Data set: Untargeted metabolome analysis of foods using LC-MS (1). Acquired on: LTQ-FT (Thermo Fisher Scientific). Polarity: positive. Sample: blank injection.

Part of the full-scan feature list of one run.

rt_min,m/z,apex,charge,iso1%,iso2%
27.38,613.822,4.7e3,-,-,-
27.38,789.192,3.5e3,-,-,-
27.42,690.547,4.9e3,-,-,-
27.42,392.287,2.9e3,-,-,-
27.52,690.558,4.1e3,-,-,-
27.62,424.949,2.6e3,-,-,-
27.65,690.530,4.5e3,-,-,-
27.65,613.806,4.4e3,-,-,-
27.65,789.174,3.1e3,-,-,-
27.69,690.517,3.7e3,-,-,-
27.69,613.795,3.6e3,-,-,-
27.86,325.210,2.5e3,-,-,-
27.89,613.809,4.4e3,-,-,-
28.00,613.826,4.6e3,-,-,-
28.00,789.202,3.3e3,-,-,-
28.10,613.829,4.8e3,-,-,-
28.10,552.446,2.9e3,-,-,-
28.10,424.961,2.6e3,-,-,-
28.19,613.806,4.8e3,-,-,-
28.19,249.206,2.5e3,-,-,-
28.22,690.523,4.8e3,-,-,-
28.22,552.422,3.3e3,-,-,-
28.28,394.594,2.8e3,-,-,-
28.37,690.545,4.7e3,-,-,-
28.37,789.190,3.4e3,-,-,-
28.37,613.830,3.2e3,-,-,-
28.44,1381.001,2.5e3,-,-,-
28.47,613.818,4.5e3,-,-,-
28.47,424.958,2.6e3,-,-,-
28.56,394.590,2.6e3,-,-,-
28.66,613.789,3.9e3,-,-,-
28.72,690.519,5.1e3,-,-,-
28.72,613.797,5.0e3,-,-,-
28.72,392.287,4.0e3,-,-,-
28.78,690.511,3.0e3,-,-,-
28.87,613.805,4.8e3,-,-,-
28.90,690.530,5.8e3,-,-,-
28.90,613.813,5.7e3,-,-,-
28.90,460.362,2.8e3,-,-,-
28.94,789.179,4.3e3,-,-,-
